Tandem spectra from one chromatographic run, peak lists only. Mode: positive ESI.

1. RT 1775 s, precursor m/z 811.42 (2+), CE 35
mz,intensity
1223.56,23
1222.61,57
1221.59,26
1166.42,55
1165.48,172
1164.52,87
1066.40,69
1065.49,41
995.43,40
801.93,35
794.46,32
793.64,101
788.45,240
737.08,999
736.46,251
728.58,41
727.76,27
723.05,116
681.39,33
680.47,419
679.82,86
666.36,128

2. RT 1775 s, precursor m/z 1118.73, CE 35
mz,intensity
906.55,999

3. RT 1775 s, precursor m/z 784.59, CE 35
mz,intensity
752.13,135
743.89,250
701.52,282
652.87,342
604.32,339
599.53,797
575.40,425
564.84,41
558.04,88
520.61,326
520.00,150
504.39,999
324.39,468

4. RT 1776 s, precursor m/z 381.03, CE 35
mz,intensity
312.96,999
311.99,327

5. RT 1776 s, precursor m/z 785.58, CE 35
mz,intensity
767.28,123
739.15,342
732.95,295
710.05,443
686.54,304
619.23,391
587.25,100
529.35,229
523.52,426
521.66,158
503.35,546
502.55,999
407.13,251
399.35,132
225.57,184

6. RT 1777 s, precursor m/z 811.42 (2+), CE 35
mz,intensity
1222.54,96
1221.62,29
1166.57,71
1165.55,199
1164.59,63
1067.49,24
1066.44,71
1065.42,39
995.48,35
802.01,46
793.72,73
789.07,59
788.29,149
737.50,314
736.78,999
728.08,78
723.64,48
722.78,68
680.52,507
679.86,80
667.03,55
666.18,91

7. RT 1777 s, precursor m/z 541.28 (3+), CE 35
mz,intensity
736.89,666
736.25,999
680.47,31
679.84,61
626.31,35
582.58,20
525.78,89
524.81,33
509.79,185
497.88,55
491.34,170
482.03,37
404.73,20

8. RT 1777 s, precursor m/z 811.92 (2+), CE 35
mz,intensity
1223.54,54
1222.53,37
1167.42,34
1166.47,114
1165.52,118
1164.52,43
1067.44,41
1066.42,37
995.47,33
802.49,46
794.08,90
789.48,71
788.84,185
737.57,999
736.70,259
728.55,60
723.47,116
722.76,44
680.98,380
680.15,217
667.57,30
666.69,123

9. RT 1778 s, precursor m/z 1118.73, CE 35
mz,intensity
1098.72,473
682.45,506
656.43,350
373.45,999

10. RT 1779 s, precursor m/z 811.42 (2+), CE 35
mz,intensity
1223.57,37
1222.63,92
1221.58,38
1166.65,70
1165.54,207
1164.56,91
1066.42,67
1065.49,47
802.25,42
793.95,65
793.25,61
788.91,79
788.30,145
737.96,72
737.36,362
736.72,999
728.17,70
723.02,212
680.89,215
680.19,482
667.03,61
666.18,101

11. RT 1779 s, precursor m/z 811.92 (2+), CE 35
mz,intensity
1223.53,56
1222.68,42
1167.50,34
1166.49,153
1165.58,114
1164.42,39
1067.44,70
1066.52,35
996.49,29
802.61,34
794.11,94
789.62,59
788.79,167
738.01,205
737.23,999
728.62,66
724.02,29
723.20,160
681.04,353
680.29,300
666.96,125
666.11,87

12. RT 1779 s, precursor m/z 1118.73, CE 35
mz,intensity
1109.96,286
978.76,999
712.17,765
425.63,169

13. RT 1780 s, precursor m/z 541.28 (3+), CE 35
mz,intensity
736.47,999
680.05,50
582.78,23
525.77,53
509.68,93
497.87,36
491.36,133

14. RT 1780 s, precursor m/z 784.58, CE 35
mz,intensity
766.35,231
721.23,178
710.78,766
702.56,195
671.38,336
664.42,145
639.42,727
627.58,172
622.62,588
611.41,349
602.18,410
600.94,86
599.46,352
592.36,145
504.42,639
502.39,60
463.48,340
443.12,999
319.40,322

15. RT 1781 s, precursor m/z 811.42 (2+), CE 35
mz,intensity
1223.51,33
1222.56,60
1221.46,41
1166.50,61
1165.48,191
1164.56,86
1066.49,77
1065.57,53
995.41,37
794.43,45
793.58,105
788.47,222
737.47,312
736.76,999
728.58,30
727.72,29
723.42,43
722.81,92
680.98,145
680.23,459
666.48,160
665.73,39

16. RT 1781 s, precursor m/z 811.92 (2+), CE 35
mz,intensity
1223.54,63
1222.57,46
1166.48,154
1165.51,105
1164.47,56
1067.42,48
1066.39,49
996.39,32
802.61,39
794.50,120
793.77,51
788.96,264
737.95,222
737.24,999
736.31,110
728.53,66
723.56,142
722.71,41
680.95,443
680.15,213
666.98,108
666.17,74

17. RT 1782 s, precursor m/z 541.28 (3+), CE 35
mz,intensity
737.00,445
736.35,999
680.07,48
582.93,29
525.56,92
509.70,130
497.72,51
491.30,170
481.96,23
456.30,20

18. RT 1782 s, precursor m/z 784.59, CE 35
mz,intensity
768.09,377
753.22,431
752.42,283
743.36,101
721.76,127
720.18,363
699.90,295
668.04,145
653.83,999
650.68,220
643.64,61
599.47,434
522.24,865
520.39,518
502.37,510
413.36,238
365.35,275

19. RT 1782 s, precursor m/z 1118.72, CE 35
mz,intensity
1100.59,643
1068.76,868
682.22,999
609.24,468

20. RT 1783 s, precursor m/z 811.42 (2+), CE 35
mz,intensity
1223.64,27
1222.58,85
1221.65,40
1166.47,52
1165.55,154
1164.64,113
1066.54,66
1065.46,33
995.53,29
802.24,28
793.68,114
788.57,213
737.46,314
736.78,999
728.02,60
723.44,42
722.79,119
680.97,124
680.25,450
666.97,50
666.18,141
308.19,32

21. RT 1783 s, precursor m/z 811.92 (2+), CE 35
mz,intensity
1223.53,79
1222.55,56
1166.47,181
1165.46,157
1164.48,66
1067.43,58
1066.43,59
1065.54,51
995.50,42
802.40,42
794.41,96
793.75,49
788.85,267
738.07,180
737.34,999
736.65,314
728.60,80
723.07,182
680.97,469
680.25,301
667.49,43
666.74,158

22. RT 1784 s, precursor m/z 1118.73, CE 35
mz,intensity
1100.50,764
1086.94,999
891.88,469
890.63,400

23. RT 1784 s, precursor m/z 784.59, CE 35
mz,intensity
766.23,334
723.17,211
722.54,121
638.83,659
622.24,331
615.37,168
601.36,212
599.44,226
559.55,307
520.72,490
519.99,226
504.08,554
502.25,999
418.49,85
389.38,127
255.49,114

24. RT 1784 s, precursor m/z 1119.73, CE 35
mz,intensity
948.09,778
863.34,999
703.41,284

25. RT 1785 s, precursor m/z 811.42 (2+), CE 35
mz,intensity
1223.56,27
1222.56,69
1221.49,31
1166.50,66
1165.56,179
1164.55,83
1066.47,79
1065.36,43
995.54,30
793.69,93
789.50,28
788.56,160
738.01,71
737.02,999
736.38,144
728.13,48
722.98,181
680.49,480
679.80,86
667.01,49
666.18,107
308.22,27

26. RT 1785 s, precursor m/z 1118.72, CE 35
mz,intensity
1101.46,722
1100.73,797
1089.07,999
1060.29,862
692.88,404
682.21,733
536.48,198
428.45,162

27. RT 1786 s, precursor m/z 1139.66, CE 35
mz,intensity
1121.60,433
1082.54,47
1081.55,999
1053.58,36
1010.43,38

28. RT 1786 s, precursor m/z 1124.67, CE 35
mz,intensity
1106.54,310
1096.76,49
1067.50,36
1066.60,999
1065.76,213
1038.61,34
995.59,68
994.56,24
864.53,21

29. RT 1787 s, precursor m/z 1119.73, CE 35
mz,intensity
1038.86,999
946.32,340
910.49,229
785.57,913
499.43,681

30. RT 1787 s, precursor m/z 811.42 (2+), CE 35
mz,intensity
1222.55,89
1221.57,37
1166.47,88
1165.56,160
1164.77,100
1066.54,83
1065.45,37
995.55,39
994.40,34
801.90,45
793.62,123
788.46,209
738.02,46
737.02,999
736.35,132
728.06,77
722.95,163
680.99,143
680.24,469
666.47,133
665.83,37
308.28,34

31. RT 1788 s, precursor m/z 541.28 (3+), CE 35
mz,intensity
736.49,999
680.06,51
582.83,21
525.64,58
509.72,88
497.80,30
491.31,101

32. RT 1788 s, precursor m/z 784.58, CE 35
mz,intensity
766.80,797
751.81,999
750.19,315
738.55,159
730.82,236
725.11,140
710.78,561
703.41,986
699.31,291
695.93,443
687.90,442
671.57,319
601.11,148
520.44,423
504.40,103
503.40,568
502.57,216
478.25,422
462.15,792
319.40,187
308.71,619

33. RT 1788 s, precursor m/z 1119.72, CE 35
mz,intensity
1014.59,682
956.77,342
795.65,999

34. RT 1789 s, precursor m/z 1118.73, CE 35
mz,intensity
1068.32,477
1046.42,999
921.95,225
906.09,276
854.59,196
667.54,464
666.05,563

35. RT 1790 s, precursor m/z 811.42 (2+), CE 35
mz,intensity
1222.58,63
1221.69,37
1166.49,57
1165.46,188
1164.44,63
1066.47,54
1065.41,38
995.52,29
802.19,65
793.93,75
793.21,34
788.98,87
788.34,172
737.09,999
736.47,260
728.06,53
723.00,149
681.45,29
680.42,568
666.90,45
666.17,110
308.19,31

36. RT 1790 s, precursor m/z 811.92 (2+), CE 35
mz,intensity
1223.53,59
1222.60,49
1167.51,54
1166.55,131
1165.73,177
1164.43,43
1067.40,70
1066.43,47
802.55,60
794.16,114
789.52,56
788.84,260
738.50,57
737.42,999
736.63,361
728.21,47
723.17,153
681.42,97
680.81,439
680.18,218
666.82,114
666.11,80

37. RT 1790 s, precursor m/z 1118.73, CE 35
mz,intensity
1096.78,901
1068.11,835
880.62,999
743.83,408
681.76,643
357.33,375

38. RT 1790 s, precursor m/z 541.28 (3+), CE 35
mz,intensity
736.52,999
680.03,38
525.57,65
509.69,94
497.86,38
491.33,129
482.09,25

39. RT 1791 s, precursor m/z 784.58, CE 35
mz,intensity
767.41,197
766.39,112
758.67,255
728.32,160
724.44,149
723.54,132
710.45,252
701.91,384
653.17,999
609.49,133
608.53,204
601.45,258
570.58,378
533.08,165
529.46,78
522.57,255
520.41,393
504.38,950
502.59,292
479.17,68
446.35,149
404.80,116

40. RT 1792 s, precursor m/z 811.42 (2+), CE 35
mz,intensity
1222.44,60
1221.42,27
1166.70,42
1165.54,166
1164.49,88
1067.47,24
1066.52,64
1065.42,40
995.50,52
994.42,22
802.08,55
793.67,71
788.56,205
737.08,999
736.41,142
728.05,69
723.04,167
680.99,148
680.24,478
666.42,149
555.28,23

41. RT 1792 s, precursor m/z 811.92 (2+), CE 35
mz,intensity
1223.46,80
1222.48,24
1167.63,30
1166.57,144
1165.47,91
1164.65,51
1067.45,51
1066.45,51
1065.45,28
802.71,34
795.11,24
794.12,98
788.99,245
737.48,999
736.70,236
729.02,36
723.56,133
722.63,41
680.94,399
680.14,167
667.02,91
666.08,57

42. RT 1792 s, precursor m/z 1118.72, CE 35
mz,intensity
1036.18,559
1034.36,356
786.13,744
771.07,789
664.17,259
624.18,394
582.92,241
483.49,999

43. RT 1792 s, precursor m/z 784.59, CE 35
mz,intensity
766.31,337
756.18,202
752.04,213
747.13,89
739.42,126
737.64,106
712.96,156
692.41,268
688.16,312
643.73,384
633.80,245
607.59,53
604.10,63
601.82,169
601.19,135
522.75,657
520.43,999
504.68,394
502.47,188
373.57,49

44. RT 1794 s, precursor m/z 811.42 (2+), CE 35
mz,intensity
1222.60,55
1221.50,38
1166.45,62
1165.51,198
1164.54,68
1066.43,57
1065.44,54
995.41,40
801.95,40
794.37,28
793.66,88
788.50,227
737.08,999
736.46,219
728.53,34
727.73,29
723.18,143
681.42,33
680.38,572
666.64,98
665.98,52
308.19,30

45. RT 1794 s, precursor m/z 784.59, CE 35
mz,intensity
765.78,436
762.35,317
748.04,148
738.34,197
643.18,764
639.74,317
611.37,457
601.51,309
600.39,204
599.27,620
585.45,317
529.31,223
522.19,203
520.51,132
504.43,999
502.50,401
501.80,124
482.24,132
462.36,156
448.42,280
426.50,347
331.41,107

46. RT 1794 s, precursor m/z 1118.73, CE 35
mz,intensity
1081.99,999
1017.58,590
740.68,662
649.30,958

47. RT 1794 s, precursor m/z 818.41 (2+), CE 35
mz,intensity
1358.55,108
1222.56,83
1221.59,154
1165.68,208
1164.50,498
1066.56,75
1065.48,273
994.41,119
808.45,67
801.35,127
800.69,100
786.99,484
786.36,732
778.11,539
777.37,104
744.72,132
736.55,999
722.58,179
687.85,117
680.00,653
666.05,241
472.19,94

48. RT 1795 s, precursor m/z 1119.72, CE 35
mz,intensity
957.57,533
795.07,999
682.37,223
529.23,536

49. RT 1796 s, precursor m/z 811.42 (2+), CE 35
mz,intensity
1223.46,42
1222.58,69
1221.60,41
1166.44,44
1165.48,149
1164.62,101
1066.38,62
1065.43,41
995.48,39
802.11,49
794.00,71
793.20,36
788.53,257
737.49,396
736.78,999
728.25,57
722.95,159
681.39,36
680.51,465
679.77,94
666.46,173
308.36,32

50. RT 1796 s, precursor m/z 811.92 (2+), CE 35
mz,intensity
1223.44,56
1222.56,46
1167.61,45
1166.55,187
1165.50,111
1164.48,70
1067.51,65
1066.50,46
994.72,41
802.71,62
794.55,82
793.85,62
789.02,205
737.46,999
736.62,368
728.15,49
723.38,122
722.64,38
681.03,347
680.28,259
666.93,102
666.15,73

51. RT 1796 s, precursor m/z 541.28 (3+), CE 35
mz,intensity
737.42,40
736.54,999
680.12,46
582.93,34
525.82,67
509.73,96
497.96,37
491.35,115

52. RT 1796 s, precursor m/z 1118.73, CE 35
mz,intensity
1060.27,94
977.60,100
956.50,999
955.80,355
920.23,134
892.17,399
809.40,189
804.34,225
794.05,793
666.98,596
652.42,244

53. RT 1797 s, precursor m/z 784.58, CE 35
mz,intensity
784.45,123
767.20,246
743.70,731
701.40,521
695.40,152
688.67,365
643.43,749
639.08,358
599.11,259
596.64,243
573.38,250
548.44,999
504.54,501
502.38,716
343.15,271
315.61,268

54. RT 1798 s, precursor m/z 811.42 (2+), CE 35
mz,intensity
1223.54,33
1222.56,109
1221.56,40
1166.53,60
1165.49,199
1164.40,64
1066.50,91
1065.52,45
995.43,48
802.12,42
794.11,73
793.33,66
788.50,241
737.49,394
736.77,999
728.59,52
727.73,40
723.54,47
722.85,129
680.98,160
680.27,539
666.31,156

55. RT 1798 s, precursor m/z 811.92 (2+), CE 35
mz,intensity
1223.49,62
1222.53,35
1167.54,30
1166.55,130
1165.58,134
1164.60,50
1067.44,56
1066.45,55
995.48,25
803.09,25
794.50,65
793.79,61
788.95,199
737.45,999
736.64,290
728.93,29
728.33,35
723.54,109
722.71,61
681.39,76
680.59,569
666.71,124

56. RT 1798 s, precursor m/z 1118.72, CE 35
mz,intensity
1101.78,112
1074.09,411
1064.27,173
976.39,106
956.51,999
955.59,231
910.79,70
902.04,28
890.94,97
794.89,184
793.23,190
792.26,253
583.53,58
511.16,32
319.24,130

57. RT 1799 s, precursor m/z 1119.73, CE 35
mz,intensity
981.08,284
957.09,259
956.13,999
947.81,120
885.65,126
873.39,244
801.57,209
795.41,408
485.41,120

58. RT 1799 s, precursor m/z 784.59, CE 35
mz,intensity
752.04,360
741.21,176
730.37,162
658.92,176
605.54,404
599.28,363
529.48,412
520.53,407
504.24,581
502.53,999
472.87,211
310.02,323

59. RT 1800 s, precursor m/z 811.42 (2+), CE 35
mz,intensity
1222.48,60
1221.46,34
1166.52,56
1165.55,157
1164.54,79
1066.51,60
1065.52,41
995.37,27
802.13,30
793.65,84
789.00,74
788.33,163
738.00,33
736.93,999
728.00,45
723.51,28
722.87,84
681.53,28
680.91,125
680.30,412
666.98,34
666.21,109

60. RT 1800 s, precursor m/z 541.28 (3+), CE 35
mz,intensity
736.57,999
680.01,46
525.72,46
509.71,76
497.75,24
491.37,132

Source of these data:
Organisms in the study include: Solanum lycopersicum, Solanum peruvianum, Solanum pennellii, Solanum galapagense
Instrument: LTQ-FT (Thermo Fisher Scientific)
Sample: tissue: fruit; cultivar: Furikoma; organism: Solanum lycopersicum
Project: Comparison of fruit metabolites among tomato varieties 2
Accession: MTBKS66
